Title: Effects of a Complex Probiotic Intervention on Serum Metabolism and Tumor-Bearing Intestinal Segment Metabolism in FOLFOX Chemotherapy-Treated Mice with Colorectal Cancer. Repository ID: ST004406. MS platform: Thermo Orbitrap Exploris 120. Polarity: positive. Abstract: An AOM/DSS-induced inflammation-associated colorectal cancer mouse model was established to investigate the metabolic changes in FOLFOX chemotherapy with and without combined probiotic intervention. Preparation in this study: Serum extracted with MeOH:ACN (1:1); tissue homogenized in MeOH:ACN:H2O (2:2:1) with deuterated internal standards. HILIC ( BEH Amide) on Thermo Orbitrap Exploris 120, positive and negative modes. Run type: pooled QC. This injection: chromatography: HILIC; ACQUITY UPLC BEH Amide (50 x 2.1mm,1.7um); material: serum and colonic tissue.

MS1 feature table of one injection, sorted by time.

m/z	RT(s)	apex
389.952	182	1.4e6
316.920	182	1.3e6
392.906	182	1.2e6
766.723	182	1.1e6
628.801	182	1.1e6
495.092	182	1.0e6
218.943	182	1.0e6
336.890	182	1.0e6
180.872	182	8.8e5
608.718	182	7.9e5
376.929	182	7.3e5
414.897	182	7.1e5
526.773	182	7.1e5
532.846	182	7.1e5
668.737	182	6.6e5
586.813	182	6.0e5
768.703	182	5.4e5
166.951	182	5.1e5
585.909	182	5.1e5
530.825	182	4.9e5
487.930	182	4.8e5
490.884	182	4.8e5
610.720	182	4.3e5
274.852	182	3.9e5
454.832	182	3.7e5
474.906	182	3.0e5
552.809	182	2.9e5
237.892	182	2.9e5
527.866	182	2.9e5
650.787	182	2.9e5
632.788	182	2.8e5
388.861	182	2.8e5
376.825	182	2.7e5
514.872	182	2.6e5
429.086	182	2.6e5
670.719	182	2.6e5
588.860	182	2.3e5
416.895	182	2.3e5
334.873	182	2.2e5
422.059	182	2.0e5
433.846	182	1.9e5
473.781	182	1.9e5
489.928	182	1.9e5
572.883	182	1.8e5
614.811	182	1.5e5
335.868	182	1.5e5
276.850	182	1.4e5
294.879	182	1.3e5
672.698	182	1.3e5
591.387	182	1.3e5
550.676	182	1.2e5
77.927	182	1.1e5
476.904	182	1.1e5
509.854	182	1.1e5
375.804	182	9.9e4
376.807	182	9.3e4
387.936	183	3.5e6
486.838	183	2.1e6
96.928	183	2.0e6
724.802	183	1.8e6
205.998	183	1.7e6
583.890	183	1.6e6
485.913	183	1.5e6
330.819	183	1.5e6
192.907	183	1.5e6
84.911	183	1.3e6
412.764	183	1.2e6
584.815	183	1.1e6
488.836	183	9.4e5
493.075	183	9.3e5
591.052	183	8.9e5
401.952	183	7.8e5
472.785	183	7.1e5
512.874	183	6.5e5
630.783	183	6.1e5
806.654	183	6.0e5
624.750	183	5.7e5
238.913	183	5.6e5
706.696	183	5.2e5
510.741	183	5.2e5
525.849	183	5.1e5
139.915	183	4.8e5
610.852	183	4.7e5
570.761	183	4.7e5
300.121	183	4.4e5
474.803	183	4.1e5
474.784	183	3.8e5
434.867	183	3.8e5
632.762	183	3.7e5
140.936	183	3.6e5
356.855	183	3.2e5
288.027	183	3.2e5
318.918	183	3.1e5
274.910	183	3.1e5
541.881	183	3.1e5
194.905	183	2.7e5
318.878	183	2.7e5
512.740	183	2.5e5
429.869	183	2.4e5
374.809	183	2.1e5
532.804	183	1.9e5
443.903	183	1.9e5
566.707	183	1.8e5
122.924	183	1.6e5
362.905	183	1.4e5
456.830	183	1.4e5
634.765	183	1.4e5
410.879	183	1.3e5
612.816	183	1.3e5
220.901	183	1.3e5
416.761	183	1.0e5
476.763	183	1.0e5
635.413	183	9.8e4
178.863	183	8.8e4
395.098	183	2.1e6
289.959	183	1.6e6
130.086	183	1.2e6
427.871	183	7.4e5
345.926	183	6.4e5
414.763	183	4.7e5
86.909	183	4.6e5
291.958	183	3.4e5
247.949	183	3.2e5
347.924	183	2.2e5
385.861	183	2.2e5
474.765	183	2.0e5
572.741	183	1.9e5
371.963	183	1.8e5
634.741	183	1.3e5
468.731	183	1.3e5
574.719	183	7.3e4
314.787	184	1.9e6
232.842	184	7.7e5
370.754	184	7.0e5
316.785	184	6.6e5
372.752	184	2.8e5
414.744	184	2.6e5
196.952	184	2.4e5
140.047	184	1.7e5
176.008	184	1.6e5
396.791	184	1.4e5
276.832	184	1.4e5
376.788	184	1.3e5
189.967	184	1.3e5
476.744	184	1.2e5
467.807	184	1.1e5
454.698	184	8.5e4
160.901	185	8.9e5
323.039	185	4.2e5
112.896	185	4.0e5
452.700	185	1.9e5
514.699	185	1.8e5
285.083	185	1.8e5
415.739	185	1.6e5
153.041	185	1.6e5
576.698	185	1.6e5
638.699	185	1.5e5
162.900	185	1.4e5
676.654	185	1.3e5
184.133	185	1.0e5
300.811	185	8.0e4
417.737	185	6.2e4
102.091	185	1.3e6
70.065	185	1.1e6
298.814	185	2.8e5
354.780	185	1.5e5
216.868	185	1.3e5
78.956	185	1.3e5
277.105	185	8.7e4
334.865	185	6.5e4
174.124	186	1.3e6
241.155	186	3.4e5
98.071	186	2.2e5
373.133	186	2.1e5
293.113	186	1.6e5
130.050	186	1.2e5
123.055	186	1.1e5
382.272	186	1.0e5
158.129	186	6.7e4
87.067	186	6.2e4
141.066	187	1.7e6
174.113	187	8.1e5
229.155	187	3.8e5
102.037	187	1.3e5
310.176	187	1.0e5
73.084	187	6.4e4
144.102	188	1.1e5
119.118	188	9.8e4
95.060	188	9.3e4
148.097	188	8.8e4
131.101	188	7.8e4
228.159	188	1.8e5
111.092	188	1.4e5
110.071	188	1.4e5
197.140	188	1.4e5
167.048	188	1.0e5
180.102	188	9.2e4
168.077	188	8.1e4
157.975	188	8.0e4
175.985	188	7.9e4
166.051	188	7.8e4
133.032	188	7.6e4
266.151	188	6.8e4
111.055	189	1.0e6
131.118	189	2.7e5
188.128	189	2.1e5
146.980	189	2.1e5
89.071	189	2.0e5
202.119	189	1.7e5
142.086	189	1.3e5
231.170	189	8.9e4
445.184	189	7.4e4
227.139	189	7.3e4
156.077	189	6.7e4
97.040	189	6.7e4
229.037	189	6.1e4
162.112	190	1.6e6
74.096	190	8.7e5
127.098	190	6.2e5
245.150	190	5.4e5
101.071	190	4.2e5
274.274	190	3.2e5
147.047	190	2.8e5
114.055	190	1.7e5
262.165	190	1.6e5
281.090	190	1.3e5
89.035	190	1.1e5
225.207	190	1.1e5
108.056	190	1.0e5
106.086	190	9.7e4
87.055	190	9.6e4
125.071	190	9.0e4
171.076	190	8.9e4
199.180	190	8.5e4
116.986	190	7.9e4
233.915	190	7.9e4
215.139	190	7.6e4
185.092	190	7.5e4
161.092	190	7.3e4
125.107	190	7.0e4
128.082	190	7.0e4
135.121	190	7.0e4
279.093	190	6.9e4
158.165	190	6.8e4
235.913	190	6.7e4
184.045	190	6.5e4
158.154	190	6.4e4
290.269	190	6.3e4
133.061	191	3.3e6
115.050	191	3.2e6
130.097	191	1.4e6
90.055	191	1.2e6
76.075	191	9.4e5
83.060	191	6.7e5
144.982	191	4.4e5
175.119	191	3.5e5
112.087	191	3.3e5
155.043	191	3.2e5
97.076	191	2.9e5
375.098	191	2.9e5
86.060	191	2.5e5
99.092	191	2.2e5
147.076	191	1.9e5
75.055	191	1.9e5
189.160	191	1.9e5
173.071	191	1.7e5
246.134	191	1.7e5
190.098	191	1.4e5
175.071	191	1.3e5
188.176	191	1.2e5
185.032	191	1.2e5
144.066	191	1.2e5
116.082	191	1.1e5
126.055	191	1.1e5
147.113	191	1.1e5
145.108	191	1.1e5
446.136	191	1.0e5
100.076	191	1.0e5
140.118	191	1.0e5
198.124	191	1.0e5
139.061	191	9.6e4
85.076	191	9.4e4
179.118	191	9.3e4
203.150	191	9.2e4
152.071	191	8.9e4
216.134	191	7.8e4
99.055	191	7.6e4
129.066	191	7.2e4
213.087	191	7.1e4
136.062	191	7.1e4
188.081	191	6.8e4
304.061	191	6.8e4
228.196	191	6.7e4
238.119	191	6.2e4
218.139	192	3.3e6
204.134	192	2.6e6
256.081	192	1.1e6
104.071	192	1.0e6
127.050	192	5.0e5
124.039	192	3.3e5
294.037	192	3.3e5
176.128	192	2.0e5
157.097	192	1.4e5
153.088	192	1.2e5
160.097	192	9.7e4
81.045	192	8.2e4
200.176	192	7.7e4
190.107	192	1.0e6
158.972	192	1.0e5
402.158	192	8.9e4
214.144	192	7.0e4
193.154	192	6.7e4
114.031	193	5.8e5
152.142	193	5.1e5
610.184	193	9.6e4
526.431	193	8.5e4
570.457	193	7.4e4
88.022	193	6.1e4
77.079	194	2.9e6
132.102	194	3.7e5
161.198	194	3.2e5
158.188	194	3.1e5
123.088	194	2.0e5
124.024	194	1.7e5
179.024	194	1.3e5
338.342	194	7.7e4
141.005	194	7.0e4
614.484	194	6.9e4
685.204	194	6.8e4
168.251	195	2.7e6
167.244	195	3.0e5
83.120	195	2.9e5
122.081	195	7.4e4
540.447	195	7.2e4
181.037	195	7.0e4
280.162	195	6.5e4
482.405	195	6.3e4
166.086	196	9.0e5
117.066	196	7.7e5
283.062	196	6.5e5
146.081	196	3.8e5
196.097	196	3.5e5
185.998	196	1.9e5
191.081	196	1.1e5
102.055	196	7.7e4
144.927	196	8.5e5
98.058	197	3.0e6
107.114	197	1.8e6
344.984	197	5.3e5
84.557	198	3.5e6
1066.929	198	2.1e6
1096.452	198	1.5e6
254.983	198	1.2e6
284.972	198	1.1e6
135.003	198	8.0e5
366.975	198	6.1e5
879.462	198	3.0e6
1072.491	198	2.9e6
516.986	198	2.8e6
580.972	198	2.1e6
582.995	198	1.0e6
376.967	198	9.6e5
299.009	198	7.1e5
146.019	198	6.7e5
621.038	198	6.4e5
1113.492	199	2.7e6
1154.495	199	2.3e6
458.970	199	1.8e6
500.991	199	1.4e6
597.511	199	1.3e6
554.999	199	1.2e6
747.001	199	1.1e6
664.998	199	1.0e6
625.985	199	8.9e5
1084.972	199	8.4e5
102.892	199	7.8e5
786.028	199	4.7e5
1183.013	200	3.5e6
1130.534	200	3.4e6
1142.514	200	3.4e6
96.332	200	2.2e6
111.892	200	2.2e6
1171.537	200	2.0e6
1183.516	200	2.0e6
75.558	200	1.9e6
72.222	200	1.9e6
76.777	200	1.7e6
81.333	200	1.6e6
84.669	200	1.5e6
584.983	200	1.3e6
105.443	200	1.3e6
93.781	200	1.3e6
85.889	200	1.2e6
89.114	200	1.2e6
418.988	200	1.1e6
90.445	200	1.1e6
80.002	200	9.9e5
707.989	200	9.6e5
95.000	200	9.2e5
121.004	200	8.9e5
